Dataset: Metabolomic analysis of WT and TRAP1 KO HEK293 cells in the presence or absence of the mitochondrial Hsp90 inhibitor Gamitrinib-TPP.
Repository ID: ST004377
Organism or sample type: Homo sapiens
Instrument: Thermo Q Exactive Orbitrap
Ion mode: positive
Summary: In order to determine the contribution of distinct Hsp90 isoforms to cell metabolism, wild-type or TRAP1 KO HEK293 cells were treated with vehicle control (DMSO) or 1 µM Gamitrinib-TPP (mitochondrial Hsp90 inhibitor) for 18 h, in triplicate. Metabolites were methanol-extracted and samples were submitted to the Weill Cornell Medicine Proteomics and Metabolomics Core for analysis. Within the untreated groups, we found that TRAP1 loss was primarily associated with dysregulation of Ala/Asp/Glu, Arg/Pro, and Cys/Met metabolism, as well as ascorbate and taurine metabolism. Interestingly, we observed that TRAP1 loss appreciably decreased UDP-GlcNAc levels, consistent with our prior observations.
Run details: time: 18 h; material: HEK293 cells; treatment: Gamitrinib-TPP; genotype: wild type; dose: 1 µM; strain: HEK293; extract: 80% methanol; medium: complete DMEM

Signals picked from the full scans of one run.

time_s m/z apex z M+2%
634 132.065 4.4e5 - -
634 92.016 4.0e5 - -
634 184.073 3.3e5 - -
635 282.118 1.2e7 1 2
635 167.048 2.5e6 1 -
635 252.107 1.8e6 1 -
635 130.044 7.7e5 - -
635 264.107 4.6e5 - -
635 360.149 3.8e5 - -
635 162.076 3.7e5 - -
635 126.026 2.9e5 - -
636 143.049 1.2e6 - -
636 773.076 4.1e5 1 33
637 126.022 3.8e7 1 4
637 336.053 6.0e5 - -
637 179.041 3.4e5 - -
637 234.097 2.8e5 - -
638 713.066 3.9e6 1 -
638 709.072 1.7e6 1 -
638 251.036 1.4e6 1 13
638 707.075 4.6e5 - -
638 177.043 4.0e5 - -
638 342.044 3.8e5 - -
638 785.077 3.4e5 - -
638 545.029 3.0e5 - -
638 127.021 2.9e5 - -
638 554.056 2.8e5 - -
639 265.111 4.8e6 - -
639 711.069 3.2e6 1 -
639 147.068 2.4e6 - -
639 717.060 1.8e6 1 41
639 130.043 1.1e6 - -
639 338.050 1.0e6 - -
639 340.047 8.3e5 - -
639 446.053 4.8e5 - -
639 444.056 3.6e5 - -
639 149.077 3.2e5 - -
639 552.059 3.2e5 - -
639 783.080 2.9e5 - -
641 101.071 4.7e6 1 -
641 130.041 4.8e5 - -
641 448.050 2.9e5 - -
642 84.044 8.6e6 1 -
642 715.063 3.0e6 - -
642 86.096 2.7e6 - -
642 251.123 6.5e5 - -
642 544.102 4.0e5 - -
643 147.076 9.9e8 1 1
643 171.076 2.5e7 - -
643 148.073 7.4e6 - -
643 122.071 4.0e5 - -
643 522.120 3.9e5 - -
644 130.050 3.9e8 1 1
644 304.100 1.6e6 - -
644 419.087 5.7e5 - -
644 272.091 2.9e5 - -
644 441.996 2.8e5 - -
645 147.082 7.1e6 1 92
645 293.145 2.9e6 1 -
645 147.086 2.0e6 - -
645 441.069 7.1e5 - -
645 565.157 3.5e5 - -
645 543.174 3.2e5 - -
645 294.073 3.0e5 - -
646 90.055 4.0e6 - -
646 114.091 2.5e6 - -
646 172.079 2.1e6 - -
646 225.054 1.6e6 - -
646 131.047 1.3e6 - -
646 358.164 4.6e5 - -
646 463.051 3.2e5 - -
646 122.096 2.9e5 - -
646 85.052 2.8e5 - -
648 147.081 7.6e6 1 6
648 132.077 4.5e6 - -
648 130.054 3.3e6 - -
648 151.047 2.5e6 - -
648 130.045 2.4e6 - -
648 152.031 1.5e6 - -
648 130.059 4.3e5 - -
649 169.058 4.5e7 1 1
649 185.032 6.8e6 1 9
649 316.055 1.1e6 - -
649 338.037 5.1e5 - -
649 213.098 3.3e5 - -
650 90.055 4.1e6 - -
650 86.096 3.2e6 - -
650 315.127 2.3e6 1 -
650 337.109 1.1e6 - -
650 193.058 3.2e5 - -
651 133.061 2.0e6 - -
651 104.070 1.3e6 - -
651 361.182 5.1e5 - -
652 131.053 1.3e7 - -
652 76.039 1.5e6 - -
652 359.091 9.6e5 - -
652 248.035 8.5e5 - -
652 337.097 3.0e5 - -
654 170.058 6.5e6 1 -
654 191.040 4.2e6 1 -
654 86.096 2.8e6 1 -
654 125.071 7.4e5 - -
654 207.014 6.2e5 - -
654 178.059 5.4e5 - -
654 527.142 4.1e5 - -
655 90.055 3.6e6 - -
655 318.129 2.8e6 1 -
655 192.039 5.2e5 - -
655 234.077 4.1e5 - -
656 76.039 5.3e6 1 -
656 133.061 4.7e6 1 -
656 118.086 2.7e6 1 -
656 155.042 9.7e5 - -
656 177.025 6.6e5 - -
656 117.066 3.9e5 - -
657 114.091 2.3e6 - -
657 306.061 3.5e5 - -
659 104.071 1.2e6 1 -
662 114.066 3.2e5 - -
663 132.077 2.4e6 - -
663 126.022 1.4e6 - -
663 146.165 8.6e5 1 -
663 106.050 7.8e5 - -
663 130.159 5.7e5 - -
663 123.055 5.5e5 1 -
664 76.039 3.2e6 - -
664 284.079 1.1e6 1 4
664 686.098 5.7e5 1 -
666 309.129 2.2e7 1 2
666 331.111 1.4e7 1 2
666 664.116 3.2e6 1 6
666 347.085 1.9e6 1 6
666 291.118 5.4e5 1 -
666 353.093 4.4e5 1 -
669 106.050 2.8e6 - -
669 227.114 8.3e5 1 -
671 206.077 3.7e5 1 -
673 106.050 3.3e6 1 -
673 272.080 7.2e5 1 5
673 150.014 5.1e5 - -
677 260.074 5.6e6 1 1
677 238.092 2.3e6 1 1
677 198.085 1.0e6 1 -
677 276.048 5.4e5 1 7
678 165.051 7.0e5 - -
678 105.042 5.6e5 1 -
678 666.132 3.3e5 1 6
679 159.076 1.3e6 1 -
679 252.108 4.0e5 - -
679 220.081 3.6e5 1 -
681 176.103 4.4e6 1 1
681 268.102 6.3e5 1 -
681 290.085 5.2e5 1 -
681 352.054 5.2e5 1 -
682 348.070 3.5e5 1 -
683 659.139 3.1e5 1 12
684 83.060 2.0e6 - -
685 306.075 3.4e5 - -
687 308.091 1.0e8 1 4
687 637.156 1.3e6 1 -
687 179.048 9.1e5 1 -
687 233.059 4.5e5 1 -
688 149.064 1.4e6 - -
688 84.044 6.2e5 - -
688 102.055 5.1e5 - -
689 615.174 2.2e6 1 10
689 83.060 2.0e6 - -
689 491.157 1.9e6 1 4
690 245.113 2.6e6 1 -
690 367.139 1.6e6 1 -
691 339.108 3.3e5 - -
692 84.044 2.5e6 - -
694 262.050 5.0e6 - -
694 513.139 1.2e6 1 3
695 184.073 1.0e8 1 1
695 330.072 1.0e7 1 5
695 346.047 2.0e6 1 9
695 156.042 1.3e6 1 -
695 400.148 4.4e5 - -
695 185.071 3.2e5 - -
696 131.034 7.3e5 - -
696 130.045 4.0e5 - -
697 84.044 4.5e6 1 -
697 206.055 2.3e6 1 -
697 184.080 5.5e5 - -
697 222.029 3.9e5 - -
697 595.158 3.2e5 1 -
697 184.084 3.1e5 - -
698 148.060 4.1e8 1 1
698 130.050 5.9e7 - -
698 102.055 5.5e6 1 -
698 171.076 4.8e6 1 -
698 399.144 2.3e6 - -
698 114.091 2.2e6 - -
700 149.064 2.4e7 1 1
700 340.028 5.4e5 1 -
700 126.022 3.7e5 - -
700 365.105 3.3e5 - -
700 172.060 3.1e5 - -
700 132.054 3.1e5 - -
